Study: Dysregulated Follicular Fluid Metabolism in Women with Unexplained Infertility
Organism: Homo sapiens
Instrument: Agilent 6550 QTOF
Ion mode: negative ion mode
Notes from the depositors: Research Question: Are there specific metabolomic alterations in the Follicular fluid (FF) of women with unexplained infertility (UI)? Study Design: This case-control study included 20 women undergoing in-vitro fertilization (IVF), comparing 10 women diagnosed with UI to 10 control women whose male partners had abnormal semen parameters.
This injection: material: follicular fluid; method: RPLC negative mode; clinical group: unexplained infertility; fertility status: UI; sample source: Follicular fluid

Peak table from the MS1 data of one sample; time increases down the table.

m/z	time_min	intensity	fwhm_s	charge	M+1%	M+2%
477.0014	10.18	2.3e3	53	-	-	-
481.2042	10.23	5.0e3	47	-	-	-
295.2231	10.23	5.0e3	22	-	-	-
614.4414	10.23	4.6e3	22	-	-	-
437.3922	10.23	4.5e3	19	-	-	-
381.2380	10.23	4.0e3	28	-	-	-
180.9869	10.23	4.0e3	95	-	-	-
337.3063	10.23	3.9e3	16	-	-	-
280.9864	10.23	3.2e3	50	-	-	-
198.8045	10.23	3.1e3	36	-	-	-
286.9904	10.23	3.1e3	97	-	-	-
314.9871	10.23	3.0e3	63	-	-	-
366.9917	10.23	2.9e3	102	-	-	-
278.9835	10.23	2.9e3	13	-	-	-
218.9856	10.23	2.8e3	37	-	-	-
527.0013	10.23	2.7e3	95	-	-	-
482.9991	10.23	2.7e3	47	-	-	-
386.9930	10.23	2.6e3	66	-	-	-
376.9910	10.23	2.6e3	53	-	-	-
551.0036	10.23	2.4e3	40	-	-	-
525.0001	10.23	2.4e3	57	-	-	-
444.9979	10.23	2.4e3	118	-	-	-
404.9964	10.23	2.4e3	77	-	-	-
226.9909	10.23	2.3e3	12	-	-	-
915.0163	10.23	2.3e3	16	-	-	-
420.9952	10.23	2.3e3	40	-	-	-
651.4260	10.28	4.4e3	23	-	-	-
465.3867	10.28	4.3e3	16	-	-	-
601.3996	10.28	3.8e3	19	-	-	-
292.9851	10.28	3.2e3	105	-	-	-
342.9880	10.28	2.9e3	83	-	-	-
252.9879	10.28	2.9e3	52	-	-	-
430.9957	10.28	2.8e3	93	-	-	-
154.9895	10.28	2.8e3	57	-	-	-
478.9964	10.28	2.6e3	31	-	-	-
352.9874	10.28	2.5e3	51	-	-	-
637.4694	10.28	2.3e3	16	-	-	-
579.0022	10.28	2.3e3	66	-	-	-
304.9860	10.33	3.7e3	121	-	-	-
673.4132	10.33	3.3e3	13	-	-	-
